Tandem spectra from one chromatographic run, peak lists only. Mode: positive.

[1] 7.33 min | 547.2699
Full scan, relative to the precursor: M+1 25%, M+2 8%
(60.0464,2%)  (184.0820,2%)  (223.0764,2%)  (259.1450,3%)  (274.8878,2%)  (310.2910,2%)  (327.1447,3%)  (355.1309,3%)  (529.2569,3%)  (547.2740,100%)

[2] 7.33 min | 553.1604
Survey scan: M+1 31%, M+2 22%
(99.0595,21%)  (177.0367,14%)  (209.0598,14%)  (258.0670,21%)  (305.0404,21%)  (355.0938,27%)  (380.0648,21%)  (455.1022,34%)  (547.2806,100%)  (553.1583,92%)

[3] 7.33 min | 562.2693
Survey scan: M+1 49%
(45.0039,14%)  (70.0674,27%)  (227.1120,27%)  (258.0602,27%)  (275.0836,27%)  (316.1383,27%)  (518.2797,68%)  (532.2972,27%)  (553.1649,27%)  (562.2753,100%)

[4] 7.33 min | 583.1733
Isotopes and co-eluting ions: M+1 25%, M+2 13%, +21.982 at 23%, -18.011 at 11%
(211.0314,23%)  (231.0513,42%)  (304.0520,19%)  (307.0565,30%)  (355.0779,21%)  (379.0846,47%)  (436.1137,26%)  (454.1283,90%)  (508.1333,100%)  (583.1738,70%)

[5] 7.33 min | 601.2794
(184.0782,23%)  (213.1312,23%)  (231.0535,23%)  (304.0520,23%)  (310.1895,23%)  (407.2530,100%)  (454.1223,34%)  (504.2978,46%)  (508.1428,46%)  (583.1738,34%)

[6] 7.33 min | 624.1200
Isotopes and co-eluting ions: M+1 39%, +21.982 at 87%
(152.0629,83%)  (152.9168,7%)  (156.9506,7%)  (221.0847,15%)  (295.1202,15%)  (364.0772,100%)  (369.1495,15%)  (402.0315,22%)  (407.2502,15%)  (601.3722,15%)

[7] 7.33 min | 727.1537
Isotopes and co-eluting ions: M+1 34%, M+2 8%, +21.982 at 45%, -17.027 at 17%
(70.0709,3%)  (146.8232,3%)  (152.0629,30%)  (181.8844,3%)  (199.1283,3%)  (214.8314,3%)  (220.8319,3%)  (222.8476,3%)  (364.0826,100%)  (727.1530,10%)

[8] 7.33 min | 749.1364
(44.0446,10%)  (72.0851,10%)  (152.0508,10%)  (170.1837,10%)  (174.0463,20%)  (364.0906,20%)  (386.0694,100%)  (660.0040,20%)  (727.3652,20%)  (730.9590,20%)

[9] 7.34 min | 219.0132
(43.9114,20%)  (65.0379,20%)  (69.0360,20%)  (82.0702,40%)  (84.0825,80%)  (85.0077,20%)  (88.0418,20%)  (121.0295,40%)  (136.9332,100%)  (146.0698,40%)

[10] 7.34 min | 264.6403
(42.0348,4%)  (70.0651,12%)  (81.0498,4%)  (82.0269,4%)  (84.0503,8%)  (122.0769,100%)  (136.0630,8%)  (144.0488,12%)  (196.9706,20%)  (223.9925,12%)

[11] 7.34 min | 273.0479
(69.0349,18%)  (70.0662,100%)  (83.0534,18%)  (84.0464,36%)  (93.0372,27%)  (97.0279,27%)  (98.9868,27%)  (111.0477,18%)  (116.0735,36%)  (121.0341,36%)

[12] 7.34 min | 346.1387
(70.0662,100%)  (98.9882,55%)  (119.0156,18%)  (120.9707,18%)  (134.0378,90%)  (136.0614,9%)  (142.9512,9%)  (174.9969,9%)  (181.0496,9%)  (215.1261,13%)

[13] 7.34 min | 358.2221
(70.0686,60%)  (84.0838,40%)  (98.9882,40%)  (123.0555,100%)  (129.1037,40%)  (143.0386,80%)  (230.1295,60%)  (238.0939,40%)  (243.1055,60%)  (341.1060,40%)

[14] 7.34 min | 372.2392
(70.0674,30%)  (84.0838,51%)  (102.0655,20%)  (110.0739,20%)  (123.0602,40%)  (129.1069,20%)  (147.0805,30%)  (163.0405,20%)  (226.1663,30%)  (244.1386,100%)

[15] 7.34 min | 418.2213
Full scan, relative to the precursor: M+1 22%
(70.0686,12%)  (72.0815,6%)  (84.0451,6%)  (102.0570,9%)  (113.0740,9%)  (175.1215,20%)  (244.1474,9%)  (287.1497,12%)  (401.1980,17%)  (418.2166,100%)

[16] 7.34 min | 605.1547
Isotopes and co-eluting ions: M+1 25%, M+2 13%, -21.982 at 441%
(332.0486,9%)  (418.2223,19%)  (465.7835,9%)  (476.1070,23%)  (530.1271,9%)  (543.1068,23%)  (587.1379,9%)  (587.4615,9%)  (588.1464,9%)  (605.1555,100%)

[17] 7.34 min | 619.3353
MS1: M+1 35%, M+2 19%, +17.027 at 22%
(86.1009,3%)  (106.8991,3%)  (129.0685,7%)  (139.9044,3%)  (149.1397,3%)  (152.0526,3%)  (211.1192,3%)  (602.3205,7%)  (605.1590,13%)  (619.3361,100%)

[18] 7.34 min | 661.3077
(86.0970,67%)  (123.0555,67%)  (136.0712,33%)  (201.1184,33%)  (219.0895,33%)  (247.1010,33%)  (309.1311,33%)  (529.8101,67%)  (539.0825,67%)  (619.3536,100%)

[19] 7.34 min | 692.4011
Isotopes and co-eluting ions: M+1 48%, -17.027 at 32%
(123.0555,8%)  (147.0276,8%)  (158.1678,8%)  (185.9325,8%)  (214.9468,8%)  (226.8114,8%)  (345.0992,15%)  (506.2692,15%)  (661.3444,30%)  (692.3954,100%)

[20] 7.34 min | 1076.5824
(216.7762,33%)  (226.1198,33%)  (329.6585,33%)  (358.1353,33%)  (366.2043,33%)  (366.9873,33%)  (444.2665,67%)  (445.2594,67%)  (692.4102,100%)  (790.7903,67%)

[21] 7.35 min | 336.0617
(84.0477,25%)  (87.0608,10%)  (97.0306,100%)  (98.0355,10%)  (123.0618,25%)  (124.0443,62%)  (126.0591,59%)  (133.0634,10%)  (138.0620,10%)  (157.0598,10%)

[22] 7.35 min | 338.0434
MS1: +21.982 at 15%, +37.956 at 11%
(70.0651,40%)  (78.9856,40%)  (84.0773,40%)  (108.0471,40%)  (122.0645,40%)  (123.0602,40%)  (124.0882,40%)  (126.0717,40%)  (154.0834,40%)  (204.0428,100%)

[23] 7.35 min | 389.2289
(122.0753,73%)  (129.0526,21%)  (130.0667,31%)  (147.0685,21%)  (152.0543,100%)  (158.1059,21%)  (170.0701,21%)  (195.0836,21%)  (268.0457,31%)  (389.2321,31%)

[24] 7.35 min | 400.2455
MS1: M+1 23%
(102.0570,15%)  (127.0916,14%)  (136.0646,40%)  (137.0697,16%)  (155.0846,15%)  (250.1057,19%)  (251.1113,34%)  (329.2095,33%)  (383.2195,12%)  (400.2415,100%)

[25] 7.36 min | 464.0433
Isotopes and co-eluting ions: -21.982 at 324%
(70.0662,100%)  (97.0292,67%)  (137.0665,67%)  (196.9567,67%)  (198.9558,100%)  (251.1046,100%)  (312.9953,67%)  (329.2095,67%)  (343.0424,67%)  (400.2527,100%)

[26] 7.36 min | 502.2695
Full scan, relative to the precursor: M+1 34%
(70.0651,14%)  (72.0612,14%)  (80.0055,14%)  (129.1069,28%)  (226.1600,28%)  (244.1759,56%)  (353.0867,28%)  (387.2163,70%)  (484.2957,28%)  (502.2738,100%)

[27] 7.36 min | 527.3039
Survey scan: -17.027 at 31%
(86.0749,33%)  (97.8630,33%)  (110.0710,33%)  (174.0463,33%)  (180.8114,67%)  (188.0695,33%)  (305.0012,100%)  (315.1946,67%)  (386.0584,100%)  (452.1151,67%)

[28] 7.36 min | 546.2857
(67.0514,3%)  (86.0983,3%)  (97.0362,3%)  (112.0496,10%)  (129.1084,5%)  (152.0595,13%)  (179.9620,5%)  (528.2811,5%)  (529.2441,10%)  (546.2817,100%)

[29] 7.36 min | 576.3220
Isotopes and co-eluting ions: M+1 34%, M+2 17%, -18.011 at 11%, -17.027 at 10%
(73.0248,3%)  (86.0970,3%)  (133.0845,5%)  (152.0595,5%)  (211.1396,5%)  (356.2097,5%)  (373.2354,8%)  (444.0473,5%)  (546.2981,8%)  (576.3150,100%)

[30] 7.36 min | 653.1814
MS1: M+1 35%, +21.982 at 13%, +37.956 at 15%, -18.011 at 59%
(46.9805,8%)  (83.1149,8%)  (130.8276,8%)  (169.1020,8%)  (171.0815,40%)  (349.1445,15%)  (421.1099,15%)  (576.3150,31%)  (591.1768,100%)  (653.1836,23%)

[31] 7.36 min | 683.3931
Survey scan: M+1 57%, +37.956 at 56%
(72.0827,100%)  (97.9548,33%)  (102.0328,33%)  (104.0572,33%)  (183.1566,33%)  (195.0797,33%)  (213.0779,33%)  (261.8920,67%)  (591.2007,67%)  (683.3906,100%)

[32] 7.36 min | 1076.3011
(120.0836,33%)  (174.2244,33%)  (192.0841,33%)  (199.1144,33%)  (222.8582,33%)  (274.0497,33%)  (444.2665,100%)  (445.2683,67%)  (591.3373,67%)  (1014.6016,67%)

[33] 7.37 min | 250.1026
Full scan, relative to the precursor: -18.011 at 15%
(70.0675,67%)  (72.0840,100%)  (76.0226,33%)  (84.0864,33%)  (88.0458,33%)  (97.0321,67%)  (100.0369,33%)  (132.0683,67%)  (136.0680,67%)  (186.1243,67%)

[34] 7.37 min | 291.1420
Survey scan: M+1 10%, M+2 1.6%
(70.0675,100%)  (88.0418,27%)  (115.0900,17%)  (116.0720,53%)  (134.0477,8%)  (158.0990,9%)  (159.0812,12%)  (176.0714,20%)  (246.1191,13%)  (291.1407,9%)

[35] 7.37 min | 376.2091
(46.0699,7%)  (61.9065,7%)  (70.0663,20%)  (72.0816,14%)  (97.0321,14%)  (123.0572,100%)  (140.0874,14%)  (156.0769,14%)  (234.9019,14%)  (322.9087,14%)

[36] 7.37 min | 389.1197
(70.0710,5%)  (122.0739,47%)  (126.0544,10%)  (127.0489,10%)  (129.0606,14%)  (130.0636,10%)  (152.0613,100%)  (170.0702,10%)  (268.0504,14%)  (311.0765,10%)

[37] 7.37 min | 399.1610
(56.0500,5%)  (61.0119,3%)  (69.0361,3%)  (74.0625,3%)  (97.0293,35%)  (102.0570,34%)  (136.0647,71%)  (250.1059,100%)  (264.0961,3%)  (298.1047,10%)

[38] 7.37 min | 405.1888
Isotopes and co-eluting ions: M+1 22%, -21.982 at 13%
(60.0552,13%)  (70.0651,13%)  (97.0293,36%)  (102.0599,33%)  (130.0508,20%)  (136.0663,90%)  (147.0806,20%)  (175.1272,27%)  (250.1014,100%)  (290.1559,20%)

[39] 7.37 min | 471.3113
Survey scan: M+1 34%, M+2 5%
(56.9235,5%)  (70.0663,12%)  (72.0828,100%)  (84.0813,5%)  (208.0654,7%)  (225.0983,7%)  (273.1224,7%)  (372.2372,7%)  (374.1620,7%)  (471.3172,44%)

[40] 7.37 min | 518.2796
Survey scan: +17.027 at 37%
(70.0663,35%)  (130.8759,35%)  (136.0745,35%)  (170.0629,87%)  (184.0803,52%)  (227.1100,35%)  (298.1484,35%)  (348.0794,52%)  (349.0870,100%)  (518.2737,86%)

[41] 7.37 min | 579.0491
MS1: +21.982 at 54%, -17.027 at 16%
(70.0663,50%)  (89.0044,50%)  (97.0390,50%)  (126.0497,50%)  (129.9066,50%)  (133.0651,50%)  (136.0647,100%)  (154.0887,50%)  (349.0817,100%)  (511.3860,100%)

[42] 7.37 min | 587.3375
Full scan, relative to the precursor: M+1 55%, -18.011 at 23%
(44.0521,18%)  (81.0903,9%)  (84.0478,9%)  (129.1053,18%)  (349.2104,18%)  (367.2163,18%)  (458.0815,18%)  (569.1716,18%)  (569.3427,18%)  (587.3290,100%)

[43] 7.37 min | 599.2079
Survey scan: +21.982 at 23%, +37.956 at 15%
(241.0938,37%)  (259.1000,37%)  (295.0987,100%)  (323.1057,92%)  (341.1113,55%)  (424.1525,37%)  (452.1542,37%)  (553.2182,37%)  (581.1974,55%)  (587.3494,55%)

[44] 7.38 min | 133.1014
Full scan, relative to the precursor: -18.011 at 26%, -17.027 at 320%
(43.0496,50%)  (64.9281,50%)  (68.8995,50%)  (70.0663,100%)  (71.0259,50%)  (74.0239,50%)  (76.0189,50%)  (88.9607,50%)  (115.0101,50%)  (117.0537,50%)

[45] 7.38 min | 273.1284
(60.0552,25%)  (69.0349,25%)  (70.0651,100%)  (72.0852,50%)  (81.9888,25%)  (84.0426,75%)  (98.0369,50%)  (98.9896,75%)  (112.0839,50%)  (158.0601,50%)

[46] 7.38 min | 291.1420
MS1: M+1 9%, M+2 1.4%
(70.0663,100%)  (88.0418,19%)  (112.0899,8%)  (115.0900,13%)  (116.0736,55%)  (134.0477,8%)  (158.0972,9%)  (159.0812,16%)  (176.0733,25%)  (246.1169,10%)

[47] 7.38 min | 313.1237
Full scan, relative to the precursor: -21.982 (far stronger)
(70.0675,91%)  (88.0379,34%)  (112.0899,17%)  (113.0741,17%)  (116.0720,100%)  (131.0480,26%)  (159.0830,26%)  (176.0714,88%)  (246.1191,26%)  (291.1479,26%)

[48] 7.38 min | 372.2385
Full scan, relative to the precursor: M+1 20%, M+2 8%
(44.0503,18%)  (70.0686,86%)  (83.0868,18%)  (84.0826,99%)  (123.0572,27%)  (129.1053,36%)  (130.0636,18%)  (163.0443,27%)  (226.1686,27%)  (244.1388,100%)

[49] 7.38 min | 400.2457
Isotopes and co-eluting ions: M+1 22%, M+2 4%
(70.0651,19%)  (97.0307,30%)  (102.0585,24%)  (127.0869,20%)  (136.0680,34%)  (137.0665,20%)  (250.1081,31%)  (251.1026,60%)  (329.2021,40%)  (400.2474,100%)

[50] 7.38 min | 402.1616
(44.0540,21%)  (70.0698,32%)  (102.0627,21%)  (112.0527,21%)  (136.0664,32%)  (142.0303,100%)  (175.1254,21%)  (250.1081,32%)  (251.1048,32%)  (400.2390,63%)

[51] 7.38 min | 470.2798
(84.0826,100%)  (96.0475,29%)  (112.0542,29%)  (127.0505,29%)  (130.0540,29%)  (179.0546,72%)  (208.0655,72%)  (256.0888,43%)  (386.1250,58%)  (470.2775,90%)

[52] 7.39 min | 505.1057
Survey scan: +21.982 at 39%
(97.0335,12%)  (117.9480,6%)  (118.0915,6%)  (127.1075,6%)  (130.0492,12%)  (152.0614,100%)  (309.1313,12%)  (358.0771,12%)  (364.0776,65%)  (470.2927,12%)

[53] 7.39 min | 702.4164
(148.0332,8%)  (152.0596,31%)  (161.1851,8%)  (187.0246,8%)  (197.9739,8%)  (246.0419,8%)  (299.0859,16%)  (546.8702,16%)  (684.4201,16%)  (702.4090,100%)

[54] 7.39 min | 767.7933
(70.0651,35%)  (148.0674,35%)  (261.1309,70%)  (359.1629,87%)  (532.0124,35%)  (628.0793,52%)  (646.0668,100%)  (683.2698,35%)  (702.4351,52%)  (761.7889,35%)

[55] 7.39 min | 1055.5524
(144.8867,33%)  (164.9556,33%)  (181.8391,33%)  (235.1325,33%)  (235.7686,33%)  (646.0811,67%)  (762.0915,67%)  (767.7585,100%)  (768.0934,67%)  (989.4235,67%)

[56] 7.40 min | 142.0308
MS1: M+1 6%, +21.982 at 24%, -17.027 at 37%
(42.0348,5%)  (44.0512,100%)  (44.9389,2%)  (69.0454,5%)  (80.9574,2%)  (82.0511,2%)  (83.0010,2%)  (110.9071,2%)

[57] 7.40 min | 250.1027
(41.0412,25%)  (44.0540,25%)  (58.9969,50%)  (72.0839,100%)  (97.0293,100%)  (136.0663,75%)  (140.0175,50%)  (186.1165,75%)  (205.0659,50%)  (250.1014,75%)

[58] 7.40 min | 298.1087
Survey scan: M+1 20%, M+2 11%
(44.0502,5%)  (61.0108,5%)  (69.0664,5%)  (71.0176,5%)  (72.0863,5%)  (86.0684,5%)  (136.0663,100%)  (136.9316,10%)  (178.0986,10%)  (239.1252,19%)

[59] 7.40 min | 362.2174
(46.0661,4%)  (70.0663,4%)  (84.0864,4%)  (129.1053,23%)  (136.0679,4%)  (147.0873,6%)  (150.0800,100%)  (152.0318,4%)  (202.1662,4%)  (239.1578,8%)

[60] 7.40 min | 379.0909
(58.0679,4%)  (70.0592,4%)  (84.0774,4%)  (110.0754,4%)  (119.9543,4%)  (129.1037,4%)  (150.0852,17%)  (166.0765,13%)  (167.0759,100%)  (237.0045,9%)

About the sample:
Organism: Homo sapiens
MS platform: ABI Sciex 6600 TripleTOF
Preparation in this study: Cells extracted with acetonitrile:methanol:water 2:2:1 with labeled internal standards, homogenized, sonicated, dried, reconstituted in 50% acetonitrile; HILIC (BEH Amide) UPLC with TripleTOF 6600 IDA, positive mode.
Strain: MCF-7
Genotype: YEATS8 knockdown
Material: breast cancer cells
Sample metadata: sample source: MCF-7 cell; chromatography: Reversed phase; ACQUITY UPLC BEH Amide (100 x 2.1mm,1.7um)
Dataset: Untargeted metabolomic profile in control and YEATS4 knockdown MCF-7 cells
